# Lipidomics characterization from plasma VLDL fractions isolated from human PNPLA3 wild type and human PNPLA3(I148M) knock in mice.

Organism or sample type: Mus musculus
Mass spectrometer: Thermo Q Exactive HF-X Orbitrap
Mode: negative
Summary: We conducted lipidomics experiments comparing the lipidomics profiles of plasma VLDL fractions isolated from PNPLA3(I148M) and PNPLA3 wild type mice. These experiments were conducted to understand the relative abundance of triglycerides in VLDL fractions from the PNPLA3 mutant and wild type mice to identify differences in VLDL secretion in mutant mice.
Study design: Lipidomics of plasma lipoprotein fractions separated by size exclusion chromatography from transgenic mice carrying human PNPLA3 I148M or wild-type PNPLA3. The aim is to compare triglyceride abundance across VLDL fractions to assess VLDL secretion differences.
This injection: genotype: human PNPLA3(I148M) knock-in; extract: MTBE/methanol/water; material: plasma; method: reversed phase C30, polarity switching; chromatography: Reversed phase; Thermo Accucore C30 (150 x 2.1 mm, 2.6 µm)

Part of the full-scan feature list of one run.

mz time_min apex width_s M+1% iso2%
245.9890 9.14 7.1e4 16 - -
500.9064 9.17 7.0e4 22 - -
249.9639 9.18 7.8e4 15 - -
362.9416 9.18 5.8e4 18 - -
287.0693 9.18 5.5e4 10 - -
212.9649 9.20 7.2e4 9 - -
299.0979 9.20 5.7e4 5 - -
280.0899 9.21 1.0e5 7 - -
248.8287 9.25 9.4e4 50 - -
201.0989 9.25 8.3e4 38 - -
384.9485 9.25 7.3e4 21 - -
456.8981 9.25 5.3e4 12 - -
248.7301 9.27 1.2e5 50 - -
658.8203 9.27 9.4e4 7 - -
250.9806 9.27 8.2e4 14 - -
668.8414 9.27 5.9e4 11 - -
522.9103 9.27 4.8e4 7 - -
267.0679 9.28 8.0e4 29 - -
316.9609 9.30 5.4e4 6 - -
624.8594 9.31 1.1e5 17 - -
242.1765 9.31 9.1e4 12 - -
224.9887 9.33 1.4e5 18 - -
372.1277 9.33 5.0e4 4 - -
237.0756 9.34 7.5e4 22 - -
372.1139 9.34 7.1e4 15 - -
212.9648 9.36 7.7e4 8 - -
376.0678 9.36 7.3e4 14 - -
362.9418 9.36 4.8e4 4 - -
346.9974 9.39 7.6e4 27 - -
550.9452 9.39 6.3e4 26 - -
249.1162 9.40 8.8e4 14 - -
735.5829 9.40 6.5e4 12 - -
239.0672 9.40 5.2e4 8 - -
331.9731 9.42 1.0e5 51 - -
384.9485 9.42 7.9e4 10 - -
602.8528 9.42 6.8e4 29 - -
212.9106 9.43 1.5e5 14 - -
207.9309 9.45 1.7e5 4 - -
472.9361 9.45 8.9e4 40 - -
362.8763 9.45 6.5e4 9 - -
242.1766 9.46 8.5e4 10 - -
325.1844 9.46 8.1e4 28 - -
299.0980 9.49 6.6e4 27 - -
840.9459 9.49 6.1e4 7 - -
542.8534 9.49 5.3e4 7 - -
218.0782 9.49 4.8e4 8 - -
219.0984 9.51 6.5e4 25 - -
244.1139 9.54 8.8e4 106 - -
634.8835 9.54 4.8e4 8 - -
642.8070 9.55 5.7e4 24 - -
224.9908 9.57 1.2e5 11 - -
656.8226 9.57 9.4e4 15 - -
243.0605 9.57 6.7e4 14 - -
369.8786 9.58 7.9e4 49 - -
424.8888 9.59 1.1e5 13 - -
212.8818 9.59 9.3e4 9 - -
514.9217 9.61 6.7e4 7 - -
362.9413 9.61 4.9e4 8 - -
353.9547 9.62 7.5e4 16 - -
210.8837 9.64 1.3e5 6 - -
236.9298 9.64 1.1e5 12 - -
362.8760 9.64 7.9e4 7 - -
301.5255 9.64 6.4e4 12 - -
231.0485 9.64 5.7e4 5 - -
640.8105 9.65 8.3e4 9 - -
500.9060 9.65 7.8e4 6 - -
212.9649 9.67 6.8e4 5 - -
249.9639 9.68 7.1e4 7 - -
582.8821 9.68 7.0e4 9 - -
346.9972 9.70 7.3e4 18 - -
237.0757 9.70 5.5e4 5 - -
747.6178 9.71 8.3e4 35 - -
610.8432 9.71 6.5e4 16 - -
362.9415 9.73 5.2e4 4 - -
443.1512 9.74 5.0e4 10 - -
472.9361 9.76 7.3e4 19 - -
372.1274 9.76 7.2e4 6 - -
838.9490 9.76 7.0e4 10 - -
550.8807 9.77 9.1e4 22 - -
399.9601 9.77 5.7e4 10 - -
616.8707 9.79 7.6e4 19 - -
367.1352 9.79 7.2e4 12 - -
396.8914 9.80 6.4e4 12 - -
317.0965 9.82 5.4e4 9 - -
514.8939 9.83 1.2e5 36 - -
357.0643 9.83 5.7e4 10 - -
249.1173 9.85 8.7e4 24 - -
300.0816 9.85 5.6e4 15 - -
225.8971 9.86 1.0e5 14 - -
303.9136 9.86 7.7e4 11 - -
355.0878 9.88 4.5e4 7 - -
624.8587 9.89 6.3e4 7 - -
210.8839 9.90 1.4e5 11 - -
250.9806 9.90 9.4e4 27 - -
552.9420 9.90 6.1e4 4 - -
330.1119 9.92 6.5e4 4 - -
642.8075 9.92 6.3e4 5 - -
638.8132 9.92 5.5e4 11 - -
688.9577 9.92 5.1e4 10 - -
500.9064 9.95 7.6e4 8 - -
301.5252 9.95 5.7e4 12 - -
658.8198 9.96 5.6e4 12 - -
208.0726 9.98 9.7e4 43 - -
237.0757 9.98 8.3e4 27 - -
359.1082 9.98 7.7e4 48 - -
346.8600 9.98 5.1e4 9 - -
346.8838 9.99 7.0e4 9 - -
304.9143 10.01 7.9e4 17 - -
492.8561 10.01 7.4e4 7 - -
735.5825 10.01 6.8e4 11 - -
230.0415 10.02 7.0e4 47 - -
403.0936 10.02 6.7e4 6 - -
636.8774 10.02 5.7e4 7 - -
384.9485 10.04 7.3e4 26 - -
259.9358 10.04 6.0e4 8 - -
838.9475 10.04 5.7e4 6 - -
353.9550 10.05 8.0e4 6 - -
466.9447 10.05 8.0e4 13 - -
209.1542 10.05 4.7e4 12 - -
242.1765 10.07 8.9e4 44 - -
212.9648 10.07 6.6e4 19 - -
267.0680 10.08 8.8e4 27 - -
640.8101 10.10 8.0e4 20 - -
534.9310 10.10 7.4e4 17 - -
582.8820 10.11 8.1e4 11 - -
735.5826 10.11 7.9e4 12 - -
249.1198 10.11 7.7e4 17 - -
756.9450 10.11 6.6e4 6 - -
610.8427 10.13 9.0e4 11 - -
311.1691 10.13 7.5e4 35 - -
467.9486 10.13 6.3e4 5 - -
201.0989 10.14 7.1e4 17 - -
287.0693 10.14 7.0e4 7 - -
346.9975 10.16 9.0e4 23 - -
372.1273 10.16 7.5e4 14 - -
514.9214 10.16 7.5e4 11 - -
224.9891 10.17 1.4e5 18 - -
248.8298 10.18 9.3e4 29 - -
472.9361 10.18 8.1e4 30 - -
231.0487 10.18 6.8e4 12 - -
301.5256 10.18 5.2e4 7 - -
726.6456 10.20 9.5e4 42 - -
243.0603 10.20 8.6e4 14 - -
642.8073 10.20 7.7e4 17 - -
838.9483 10.20 6.9e4 9 - -
210.8839 10.21 1.5e5 6 - -
212.8816 10.21 1.3e5 4 - -
424.8885 10.21 8.3e4 15 - -
769.5724 10.26 1.0e5 41 - -
640.8092 10.27 6.9e4 6 - -
262.9896 10.29 1.0e5 65 - -
472.9148 10.29 5.3e4 5 - -
550.8805 10.32 7.9e4 49 - -
652.8287 10.32 7.4e4 12 - -
582.9086 10.32 6.8e4 8 - -
458.8945 10.32 5.9e4 12 - -
500.9063 10.33 6.7e4 14 - -
239.0671 10.33 6.4e4 9 - -
369.8785 10.35 8.3e4 23 - -
466.9449 10.35 6.1e4 9 - -
235.9192 10.35 5.8e4 7 - -
248.8290 10.36 1.0e5 29 - -
362.8762 10.36 7.6e4 25 - -
212.8817 10.38 9.7e4 5 - -
247.7948 10.38 7.7e4 29 - -
249.2143 10.39 9.9e4 9 - -
735.5814 10.39 5.8e4 5 - -
624.8590 10.41 8.2e4 26 - -
201.0988 10.41 7.8e4 17 - -
311.1696 10.41 7.6e4 6 - -
325.1845 10.41 7.5e4 10 - -
330.1120 10.42 7.8e4 25 - -
301.5244 10.42 5.5e4 5 - -
231.0485 10.45 5.7e4 9 - -
845.5895 10.47 1.8e5 11 37 -
248.9375 10.48 1.6e5 10 - -
747.6177 10.48 9.4e4 50 - -
250.1605 10.48 9.4e4 31 - -
367.1355 10.48 7.9e4 12 - -
642.8076 10.49 4.9e4 11 - -
384.9486 10.51 7.7e4 16 - -
550.9451 10.51 6.4e4 8 - -
224.9845 10.52 1.3e5 19 - -
616.8705 10.54 7.0e4 21 - -
219.0984 10.54 7.0e4 9 - -
343.1241 10.54 6.8e4 22 - -
249.0095 10.55 1.4e5 7 - -
536.8640 10.55 1.0e5 72 - -
586.8378 10.55 5.9e4 12 - -
248.7297 10.58 1.2e5 27 - -
249.2144 10.58 9.2e4 5 - -
285.9092 10.58 5.2e4 5 - -
237.0756 10.60 7.5e4 26 - -
735.5829 10.61 6.4e4 11 - -
224.9871 10.64 1.4e5 16 - -
225.8969 10.67 8.8e4 17 - -
235.9192 10.67 7.4e4 10 - -
590.8982 10.67 6.1e4 17 - -
287.0696 10.67 5.9e4 7 - -
482.9575 10.69 7.8e4 34 - -
